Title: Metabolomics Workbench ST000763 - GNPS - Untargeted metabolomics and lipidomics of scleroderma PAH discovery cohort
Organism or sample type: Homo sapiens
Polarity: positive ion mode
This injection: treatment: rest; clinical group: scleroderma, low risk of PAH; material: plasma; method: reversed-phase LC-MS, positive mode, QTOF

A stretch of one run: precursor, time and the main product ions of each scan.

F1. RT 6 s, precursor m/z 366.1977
mz|INTENSITY (%)
84.0807|4
88.1140|36
127.0872|4
131.0826|2
139.0163|3
181.0603|7
201.0483|9
204.9436|4
223.1069|11
237.1359|2
240.1323|3
279.0939|100
282.1820|15
283.1355|5
283.1921|2
306.1689|5
324.1890|5
331.2563|3
331.9503|2
349.1828|2
349.2977|7
366.2026|31

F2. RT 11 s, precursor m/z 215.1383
mz|INTENSITY (%)
69.9617|10
71.9435|7
85.0429|7
89.0343|20
98.9749|6
112.9244|12
113.0346|6
113.9511|100
113.9860|5
131.0819|19
131.9617|13
141.9595|11
154.9300|26
154.9777|84
155.1107|6
156.0832|12
172.9407|5
173.0934|14
173.1288|42
174.0069|11
196.9417|9
198.1322|17

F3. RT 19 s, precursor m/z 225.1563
mz|INTENSITY (%)
60.0795|6
64.9261|3
84.0767|5
88.1102|13
102.1234|49
105.9504|7
113.0673|3
124.0332|8
138.0840|3
141.0220|3
141.0588|19
142.1253|6
164.9962|19
165.0580|3
165.1124|4
166.0746|3
166.0859|6
168.0836|5
183.0690|6
183.1038|35
207.0881|3
225.1549|100

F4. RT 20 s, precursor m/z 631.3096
mz|INTENSITY (%)
155.0704|4
173.0802|3
217.1064|5
229.0970|3
255.1123|3
299.1388|100
301.1176|5
302.1262|3
313.1212|2
315.0973|13
389.1803|3
399.1559|4
426.1655|3
427.1485|3
433.2110|4
453.1871|3
512.2040|13
513.2114|33
531.2221|3
571.2210|7
599.2513|4
613.2283|17

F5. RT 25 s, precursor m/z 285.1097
mz|INTENSITY (%)
120.9671|5
137.1032|1
143.0871|1
151.0747|1
170.0956|2
187.1216|1
198.0928|2
201.1268|1
202.9690|11
203.0661|1
215.1124|3
225.0496|1
226.0827|1
226.0941|2
228.0879|6
240.1050|1
242.1086|1
243.1146|12
250.1468|1
267.1948|2
268.1572|1
285.1115|100

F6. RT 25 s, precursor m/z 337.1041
mz|INTENSITY (%)
59.0617|1
186.9986|1
238.1161|1
238.1248|1
254.1091|1
254.1467|2
254.9828|2
255.0166|1
255.0538|1
255.0730|3
255.0927|2
255.1113|1
269.1283|1
277.0896|2
277.1452|2
278.1385|1
279.0394|4
279.1504|1
293.1039|1
307.1022|2
319.0943|1
337.1063|100

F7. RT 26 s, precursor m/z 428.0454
mz|INTENSITY (%)
62.9877|2
88.1145|1
100.1115|1
184.0356|3
190.0444|3
200.0408|2
214.0447|12
219.1713|2
222.0193|4
230.0302|1
244.0005|1
253.1886|2
255.9771|2
260.9877|3
275.9755|12
360.0337|4
360.0493|2
368.0004|6
370.1004|2
384.0875|1
408.0370|9
428.0450|100

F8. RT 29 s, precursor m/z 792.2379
mz|INTENSITY (%)
387.1813|3
388.1820|5
389.1834|3
404.2029|1
405.2068|3
406.0643|21
406.2140|2
409.1618|100
792.2357|37

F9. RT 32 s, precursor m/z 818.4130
mz|INTENSITY (%)
105.0704|2
119.0857|12
135.0803|3
267.1219|2
281.1382|7
295.1177|2
387.1795|30
397.2006|2
404.2062|16
415.2112|100
432.2377|47
818.4109|23

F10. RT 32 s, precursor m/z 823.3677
mz|INTENSITY (%)
409.1619|26
437.1928|100
823.3654|25

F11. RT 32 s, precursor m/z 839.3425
mz|INTENSITY (%)
425.1364|29
437.1923|4
453.1669|100
839.3387|18

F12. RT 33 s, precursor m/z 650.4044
mz|INTENSITY (%)
119.0862|6
133.0633|1
135.0817|2
203.1420|1
219.1738|62
236.1411|1
236.1754|1
281.1351|2
387.1830|1
397.1988|1
415.2126|22
432.2418|6
437.1973|3
438.1923|1
454.1623|1
650.4059|100
